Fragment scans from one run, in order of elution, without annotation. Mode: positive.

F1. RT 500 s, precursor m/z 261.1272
(261.1310,100)
(259.1920,12)
(227.9677,14)
(188.0695,21)
(175.0623,67)
(147.0701,8)
(146.0612,9)
(95.0739,10)

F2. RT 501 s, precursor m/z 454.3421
(454.3366,44)
(452.5231,12)
(448.2752,26)
(437.2322,12)
(424.1115,18)
(381.3258,13)
(353.2970,12)
(284.8085,14)
(187.0350,100)
(171.0150,14)
(153.1198,16)
(147.0780,23)
(131.0723,16)
(112.0758,16)
(111.0424,14)
(83.0808,23)

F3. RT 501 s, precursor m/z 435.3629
(433.3604,8)
(433.3102,5)
(268.1638,3)
(267.1691,6)
(215.9839,3)
(197.0065,3)
(194.1283,4)
(166.0529,5)
(157.1247,4)
(151.0802,4)
(116.9922,10)
(98.9831,100)
(85.1008,3)

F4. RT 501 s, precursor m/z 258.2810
(258.2805,100)
(230.2455,13)
(202.0860,13)
(189.8630,15)
(189.0762,18)
(188.0712,32)
(182.1087,25)
(177.0813,21)
(176.0691,30)
(175.0637,55)
(147.0700,23)
(146.0572,24)

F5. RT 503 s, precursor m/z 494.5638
(492.5462,100)
(491.5079,74)
(478.4240,25)
(476.4120,32)
(453.3378,56)
(437.3237,32)
(435.2690,22)
(429.2756,26)
(421.2811,27)
(417.2460,23)
(393.2908,22)
(375.2200,28)
(299.1818,26)
(287.0151,27)
(255.1337,21)
(240.2654,27)
(217.1160,42)
(116.9983,33)
(115.0128,21)
(98.9856,53)

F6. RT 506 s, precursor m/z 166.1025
(149.0617,9)
(137.0944,11)
(125.0689,31)
(124.0865,100)
(119.0786,17)
(96.0786,10)
(85.0414,14)

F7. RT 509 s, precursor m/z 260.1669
(260.1645,100)
(258.2822,10)
(258.1399,7)
(206.1181,6)
(203.0827,5)
(175.0606,32)
(155.0851,6)
(146.0580,5)
(118.0636,5)

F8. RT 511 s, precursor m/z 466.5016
(466.4987,100)
(464.4118,7)
(451.4378,8)
(448.3299,7)
(448.1546,6)
(433.3700,7)
(337.2101,16)
(301.0892,8)
(300.0645,10)
(297.2222,6)
(285.3014,12)
(259.2332,6)
(240.2593,8)
(185.1298,6)
(166.0648,5)
(111.1160,9)
(98.9829,22)

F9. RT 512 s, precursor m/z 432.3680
(430.3855,7)
(407.3244,5)
(377.1746,5)
(305.1970,8)
(290.1896,7)
(267.0824,5)
(263.8340,7)
(230.0058,5)
(217.1179,6)
(207.1415,8)
(207.1029,7)
(204.1097,6)
(203.1832,6)
(199.0106,5)
(195.0020,12)
(192.0775,10)
(179.0784,7)
(168.0742,12)
(167.0695,47)
(165.0940,7)
(165.0511,18)
(151.0772,8)
(149.0623,5)
(121.1003,6)
(116.9983,6)
(98.9833,100)
(95.0830,5)
(85.1033,7)

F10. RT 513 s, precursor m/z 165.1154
(148.0952,14)
(142.9665,8)
(125.0909,10)
(124.0870,100)
(122.0770,10)
(84.0421,13)

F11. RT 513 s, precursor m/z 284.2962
(284.2973,100)
(261.8911,10)
(241.8634,6)
(241.2669,8)
(231.9107,10)
(221.8884,11)
(199.0838,5)
(184.0771,5)
(172.8443,14)
(150.1374,8)
(149.1317,7)
(127.1482,10)
(125.0310,11)
(123.1168,7)
(107.0817,6)
(97.1002,6)
(85.0977,8)
(83.0855,7)

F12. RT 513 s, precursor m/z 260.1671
(260.1652,100)
(188.0777,5)
(175.0604,26)
(147.0663,3)
(99.1154,3)

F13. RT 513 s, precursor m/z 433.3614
(431.3513,60)
(431.2393,3)
(421.1627,4)
(416.1186,3)
(377.8039,3)
(376.3103,4)
(347.2812,4)
(268.1728,3)
(238.1145,3)
(214.0069,5)
(207.1519,5)
(207.1100,5)
(203.1115,6)
(196.9833,4)
(195.1028,5)
(193.0835,14)
(181.0874,3)
(177.1595,3)
(167.0961,4)
(167.0702,25)
(166.0624,3)
(165.0550,8)
(141.1613,4)
(137.0628,3)
(116.9964,7)
(111.1227,3)
(98.9841,100)

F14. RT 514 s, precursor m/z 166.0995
(166.0995,100)
(151.0605,6)
(148.0887,10)
(125.0864,7)
(124.0866,92)
(121.0741,4)
(84.0421,8)
(83.0634,4)

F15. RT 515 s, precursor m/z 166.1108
(150.0715,12)
(149.0852,40)
(137.0703,9)
(124.0855,100)

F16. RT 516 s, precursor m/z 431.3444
(431.3479,100)
(429.3774,14)
(429.3269,8)
(429.2843,11)
(407.4987,6)
(284.8124,5)
(249.0744,4)
(214.9884,5)
(207.0997,10)
(205.1337,5)
(203.1079,5)
(197.0071,5)
(193.0871,9)
(179.0020,5)
(177.0886,6)
(175.1131,4)
(167.0714,38)
(167.0398,4)
(165.0898,8)
(165.0545,15)
(161.0657,5)
(151.0749,24)
(147.1126,5)
(137.0610,5)
(128.1502,5)
(98.9842,28)
(90.9788,5)
(83.0880,4)

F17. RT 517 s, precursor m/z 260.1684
(260.1646,100)
(199.0872,7)
(190.0859,3)
(188.0579,7)
(175.0626,19)
(174.0536,4)
(112.9439,5)
(87.0395,4)

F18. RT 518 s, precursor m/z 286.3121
(286.3094,100)
(284.3012,9)
(282.0938,4)
(270.2264,4)
(267.2209,5)
(179.0517,7)
(176.0794,5)
(175.0576,7)
(146.0569,5)
(133.0884,4)
(130.0643,6)
(85.1002,4)

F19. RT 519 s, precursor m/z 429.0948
(427.3764,20)
(427.3071,30)
(408.3936,8)
(403.3665,7)
(361.0333,12)
(305.2199,13)
(235.1060,11)
(207.1045,31)
(205.1145,7)
(201.1316,13)
(195.1062,9)
(191.1098,8)
(189.0929,16)
(175.0414,10)
(167.0728,100)
(166.0571,6)
(165.0928,51)
(165.0530,16)
(164.9777,10)
(159.0843,9)
(152.0817,14)
(151.1463,10)
(151.0677,7)
(151.0263,9)
(137.0597,19)
(135.0880,6)
(121.0257,10)
(109.0995,8)

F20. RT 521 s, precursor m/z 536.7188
(534.5571,13)
(533.5557,23)
(533.3716,9)
(515.5472,9)
(389.2521,11)
(371.1180,21)
(364.2747,9)
(334.7933,9)
(302.7120,14)
(302.2096,9)
(285.1854,8)
(282.2770,100)
(265.1690,10)
(264.2697,15)
(244.1693,19)
(234.1344,10)
(233.1721,23)
(215.1523,10)
(215.1093,9)
(204.1308,11)
(186.1193,11)
(175.1320,23)
(161.1368,11)
(157.1027,10)
(118.0958,17)
(117.0895,32)
(108.0831,10)
(89.0577,10)

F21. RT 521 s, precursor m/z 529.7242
(527.4612,21)
(521.8514,15)
(504.5459,12)
(487.2408,13)
(458.9393,17)
(433.4390,14)
(393.0050,18)
(349.2600,15)
(309.2180,12)
(291.2289,14)
(288.0434,12)
(250.7168,19)
(235.2156,14)
(204.1533,17)
(181.1543,14)
(176.1340,16)
(175.1339,55)
(159.1378,14)
(147.1178,22)
(146.1031,34)
(139.1134,18)
(123.0120,16)
(119.0842,19)
(118.0984,20)
(117.0907,100)
(111.1178,20)
(101.0675,20)
(99.8802,23)

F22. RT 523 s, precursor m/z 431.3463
(431.3524,100)
(429.3762,8)
(429.3273,4)
(429.2769,8)
(355.2978,4)
(305.2040,6)
(268.0908,3)
(263.1754,3)
(249.1595,5)
(213.0110,7)
(207.1048,3)
(193.0828,5)
(191.1178,3)
(189.1192,3)
(179.8862,4)
(179.0040,5)
(178.0968,3)
(175.0712,4)
(168.0747,9)
(167.0689,36)
(165.0929,14)
(165.0573,3)
(160.0864,3)
(151.0789,5)
(143.1463,4)
(98.9826,15)
(95.0867,3)
(85.1007,5)

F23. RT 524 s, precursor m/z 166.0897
(148.0851,20)
(147.0923,9)
(136.0530,10)
(132.9422,13)
(125.9754,6)
(125.0917,7)
(125.0717,13)
(124.0884,100)
(123.0887,8)
(85.0407,20)
(84.0421,24)

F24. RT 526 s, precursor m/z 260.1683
(258.2785,20)
(226.1009,35)
(202.0818,30)
(188.0606,21)
(186.0884,33)
(175.0625,100)
(168.0903,25)
(150.0970,31)
(147.0661,29)
(146.1144,23)
(133.0641,21)
(99.1159,31)
(98.1031,24)

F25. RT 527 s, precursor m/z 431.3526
(431.3550,100)
(429.3018,5)
(416.3338,2)
(404.3587,3)
(302.2178,3)
(281.1035,2)
(238.0041,2)
(208.9136,3)
(207.0987,5)
(204.1205,5)
(193.1926,3)
(193.0871,4)
(181.0830,4)
(168.0716,2)
(167.0712,13)
(167.0310,2)
(166.0528,2)
(165.1157,2)
(165.0899,17)
(165.0550,5)
(163.0759,3)
(161.0623,2)
(151.0738,4)
(137.0583,2)
(116.9969,3)
(115.0575,3)
(98.9836,9)
(85.1005,3)

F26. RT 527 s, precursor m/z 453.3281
(453.3302,100)
(450.3369,5)
(337.8301,4)
(283.2788,6)
(253.1100,3)
(229.8205,7)
(205.0443,5)
(190.9007,4)
(190.0893,5)
(188.0413,6)
(187.0348,63)
(121.1018,5)

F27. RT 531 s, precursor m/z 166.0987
(166.0985,90)
(149.0677,6)
(148.0843,11)
(137.0954,6)
(125.0774,13)
(124.0854,100)
(84.0772,10)
(84.0424,4)

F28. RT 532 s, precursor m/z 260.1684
(260.1646,100)
(219.1234,3)
(199.1175,3)
(176.0624,3)
(175.0634,35)
(163.1053,2)
(162.0540,2)
(147.0668,4)

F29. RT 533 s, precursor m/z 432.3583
(413.3425,8)
(403.3742,14)
(357.3351,9)
(267.1758,8)
(229.0059,9)
(224.9805,11)
(217.1314,9)
(214.9886,8)
(213.0090,13)
(207.1004,31)
(203.1080,23)
(193.0884,28)
(185.1017,8)
(181.0854,29)
(179.0722,15)
(167.0699,100)
(166.0953,8)
(165.0928,12)
(165.0548,13)
(161.0582,13)
(151.0780,10)
(147.1105,8)
(137.0581,12)
(130.0781,9)
(127.1499,10)
(116.9964,10)
(98.9838,91)
(83.0833,8)

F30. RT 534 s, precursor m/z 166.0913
(138.0070,3)
(126.0793,5)
(125.0825,13)
(124.0876,100)
(120.0829,3)
(108.0378,5)
(79.0534,5)

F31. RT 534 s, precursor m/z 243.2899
(243.2880,100)
(217.8627,10)
(215.1332,13)
(186.0714,10)
(182.1960,10)
(171.1089,23)
(85.0991,33)

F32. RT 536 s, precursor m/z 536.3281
(534.5608,21)
(534.4760,7)
(533.5544,11)
(533.4015,8)
(515.3893,6)
(502.5107,5)
(477.2805,8)
(422.2350,11)
(365.1699,12)
(363.1822,6)
(356.0649,5)
(355.0556,12)
(300.3129,6)
(300.2903,6)
(299.3097,11)
(289.1646,6)
(283.2767,21)
(282.2819,100)
(281.2974,26)
(280.1936,7)
(253.0412,5)
(233.1285,6)
(210.2167,6)
(203.1274,6)
(198.9096,6)
(175.1152,7)
(101.0689,5)
(79.0206,6)

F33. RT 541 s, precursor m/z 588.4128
(586.0416,68)
(583.0955,100)
(582.7345,66)
(558.0196,71)
(532.2416,80)
(491.3745,76)
(447.3408,59)
(430.2885,68)
(271.2322,80)
(267.1767,80)
(266.1726,66)
(244.1640,66)
(228.9194,71)
(228.8154,73)
(189.0920,61)
(175.1365,63)
(159.0121,95)
(149.1321,66)
(115.0723,66)
(81.0302,73)

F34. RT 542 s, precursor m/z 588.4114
(588.4075,100)
(586.4680,73)
(586.0710,73)
(586.0394,61)
(585.4678,80)
(583.5328,66)
(583.4055,63)
(575.3568,66)
(476.0251,83)
(453.3470,73)
(400.3058,63)
(389.2548,68)
(371.2401,59)
(355.0590,68)
(350.7142,59)
(286.1768,59)
(268.2871,71)
(244.1690,78)
(217.1563,68)
(215.1436,71)
(193.1244,73)
(186.1261,61)
(161.1082,78)
(101.1287,76)
(81.0312,66)

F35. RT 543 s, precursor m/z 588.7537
(586.4781,40)
(586.0576,42)
(573.2802,43)
(559.0430,34)
(558.0095,45)
(536.8795,28)
(382.7438,24)
(325.2165,46)
(310.3112,100)
(309.9556,30)
(309.3149,29)
(305.8740,35)
(267.1775,70)
(264.8649,41)
(243.1745,28)
(233.1781,47)
(215.1422,37)
(187.9896,32)
(118.0886,28)
(117.0891,69)
(90.9755,29)
(81.0273,26)

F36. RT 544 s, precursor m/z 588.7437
(586.0323,48)
(569.8692,39)
(558.0052,44)
(507.3625,35)
(456.3343,44)
(437.2485,33)
(423.2351,38)
(418.2072,32)
(384.7453,51)
(336.3221,32)
(331.2183,32)
(310.3094,65)
(302.2188,62)
(285.8653,35)
(283.2789,34)
(229.1499,41)
(186.1228,100)
(155.1831,32)
(149.1332,36)
(117.0895,73)
(115.0712,34)

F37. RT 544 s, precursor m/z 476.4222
(474.1169,7)
(433.3470,5)
(432.3566,35)
(431.3512,100)
(416.3354,6)
(395.7174,5)
(389.3054,6)
(357.8752,5)
(357.2200,5)
(308.8776,8)
(307.3105,5)
(242.8611,5)
(240.1164,5)
(235.1322,5)
(221.1203,12)
(217.1171,8)
(210.1298,6)
(207.1042,5)
(203.0566,8)
(192.0798,5)
(189.0902,9)
(168.0714,14)
(167.0663,14)
(165.0909,5)
(153.0085,5)
(151.0746,5)
(137.0559,5)
(98.9852,34)

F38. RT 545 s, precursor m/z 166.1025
(166.1002,100)
(150.0663,8)
(149.0955,5)
(149.0735,3)
(148.0804,3)
(125.0851,5)
(124.0863,35)
(123.0880,4)
(121.0807,3)
(84.0431,6)

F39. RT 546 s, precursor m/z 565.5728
(565.5698,100)
(563.5433,11)
(563.3796,21)
(563.2706,6)
(562.3592,6)
(549.5261,6)
(328.3465,6)
(327.3315,24)
(311.3129,9)
(310.3110,35)
(309.3236,14)
(300.3078,8)
(299.3261,7)
(299.2990,11)
(283.2798,16)
(282.8161,6)
(282.2811,100)
(281.2971,22)
(262.2615,6)
(233.1791,10)
(181.0705,6)
(175.1342,15)
(170.0372,7)
(157.1219,6)
(137.0667,6)
(134.0943,7)
(130.0601,6)
(108.0835,7)

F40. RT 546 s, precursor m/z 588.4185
(586.5934,49)
(585.9105,69)
(573.6036,59)
(569.5700,47)
(505.3223,55)
(438.2846,51)
(430.6891,92)
(419.1146,59)
(380.8034,47)
(322.2551,65)
(267.1983,47)
(266.2156,65)
(255.1559,53)
(254.0446,49)
(190.1486,65)
(188.1259,55)
(187.0387,63)
(175.1331,63)
(171.1641,59)
(149.0986,65)
(144.0021,49)
(117.0891,49)
(115.0765,100)
(98.9842,57)
(87.0457,69)
(81.0291,78)

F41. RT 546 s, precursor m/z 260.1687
(217.1159,21)
(201.0735,15)
(190.0788,21)
(188.0721,23)
(175.0620,100)
(170.0573,17)
(162.0532,12)
(160.9642,13)
(147.0612,14)
(136.0781,16)
(132.0528,13)
(102.0553,18)

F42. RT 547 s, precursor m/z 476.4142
(435.3683,7)
(434.3732,6)
(433.3701,8)
(432.3571,28)
(432.3030,4)
(431.3496,100)
(431.2649,4)
(333.2539,10)
(278.1185,5)
(277.1771,4)
(221.1164,8)
(217.1213,4)
(211.1154,5)
(207.1041,16)
(193.0789,11)
(181.0818,4)
(180.1176,6)
(178.0650,5)
(167.0675,17)
(165.0895,7)
(165.0500,4)
(155.0251,6)
(151.0742,7)
(147.0507,4)
(141.0545,4)
(135.0573,4)
(123.0789,5)
(98.9840,29)

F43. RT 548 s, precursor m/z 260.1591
(218.1095,38)
(189.0823,31)
(188.0711,40)
(176.0681,19)
(175.0980,20)
(175.0618,100)
(147.0680,24)
(90.9780,37)

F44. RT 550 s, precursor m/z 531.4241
(529.7949,9)
(529.5434,17)
(529.3975,6)
(528.4183,5)
(528.2825,6)
(515.5222,13)
(514.4404,7)
(490.4533,5)
(481.2293,9)
(450.4097,7)
(431.3528,7)
(431.3319,6)
(395.9944,6)
(390.1722,6)
(377.0896,6)
(321.3420,7)
(309.2879,9)
(291.2788,6)
(284.2683,7)
(277.2498,7)
(249.1151,11)
(235.2218,8)
(229.1054,5)
(190.8971,12)
(163.1514,8)
(146.0993,6)
(143.9913,7)
(101.0704,100)

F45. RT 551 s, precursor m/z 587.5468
(587.5497,100)
(585.9251,2)
(585.5180,2)
(585.4881,2)
(585.4523,3)
(568.4636,2)
(558.0181,3)
(487.3296,3)
(452.3340,2)
(447.3172,3)
(426.1248,2)
(353.8021,3)
(284.8057,3)
(282.2597,3)
(268.1673,2)
(254.9246,3)
(239.2027,2)
(227.8100,3)
(188.1491,2)
(186.1231,2)
(177.1184,3)
(176.1417,3)
(175.1331,7)
(157.1299,4)
(117.0906,5)
(115.0753,4)
(101.1006,3)
(101.0657,2)

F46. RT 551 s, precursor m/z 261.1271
(261.1307,100)
(259.2918,7)
(249.8143,9)
(228.8848,5)
(218.1263,6)
(189.0718,5)
(188.0717,7)
(176.0651,15)
(175.0609,38)
(147.0666,6)
(144.0798,7)
(90.9751,6)

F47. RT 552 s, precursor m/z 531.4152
(529.5515,8)
(529.3561,11)
(528.5279,6)
(515.5262,11)
(502.8940,6)
(475.9307,8)
(471.4358,8)
(431.3481,11)
(430.3507,7)
(415.1799,6)
(403.4310,7)
(401.4575,6)
(344.1278,8)
(331.2888,6)
(317.1731,6)
(309.2540,6)
(306.3117,6)
(249.2276,7)
(207.1789,7)
(203.1785,7)
(193.0542,6)
(175.0796,8)
(151.0956,6)
(151.0721,8)
(111.1150,8)
(105.0010,12)
(101.0710,100)
(98.0701,6)

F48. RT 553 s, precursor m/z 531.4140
(529.5401,10)
(529.3909,3)
(528.5316,4)
(432.3706,4)
(431.3463,10)
(345.1784,3)
(333.3268,4)
(331.9059,5)
(294.3038,4)
(270.3247,4)
(266.2885,5)
(259.1808,3)
(218.0814,3)
(193.9045,4)
(193.1756,4)
(176.0851,4)
(169.0517,4)
(152.0111,6)
(151.0119,3)
(149.0288,4)
(137.0600,5)
(119.0564,5)
(102.1309,8)
(102.0725,6)
(101.0702,100)
(101.0425,4)
(86.0939,4)
(77.0056,5)

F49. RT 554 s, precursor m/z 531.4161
(529.5532,15)
(529.4971,5)
(529.4105,5)
(529.3755,7)
(514.0424,5)
(486.3036,4)
(481.8117,7)
(470.1213,5)
(455.1495,4)
(432.3596,4)
(431.3499,7)
(413.3456,5)
(392.3169,4)
(346.2049,4)
(333.3253,5)
(327.1987,4)
(319.3149,8)
(307.1522,5)
(303.0854,4)
(291.2164,9)
(276.2543,5)
(228.9796,5)
(227.2003,4)
(221.1059,5)
(213.1534,6)
(190.9025,5)
(120.0899,4)
(101.0694,100)

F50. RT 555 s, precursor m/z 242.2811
(242.2842,100)
(191.1056,4)
(111.0824,3)
(85.1006,11)
(80.9471,2)

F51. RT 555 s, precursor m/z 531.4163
(529.5456,16)
(529.4644,5)
(529.3807,4)
(529.2580,3)
(528.5402,4)
(516.5314,5)
(515.5192,17)
(513.5052,5)
(512.5084,4)
(468.2255,5)
(432.3556,15)
(342.3109,4)
(319.3171,4)
(273.1895,5)
(194.0538,6)
(175.1360,6)
(166.9177,6)
(163.0929,4)
(151.0927,3)
(110.0732,5)
(104.9999,5)
(102.1304,7)
(101.0704,100)
(99.1183,4)

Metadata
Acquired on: maXis
Study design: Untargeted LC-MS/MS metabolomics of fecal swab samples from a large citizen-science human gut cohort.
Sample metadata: run type: blank
Study: AmericanGut3K dataset
Keywords: Fecal
MassIVE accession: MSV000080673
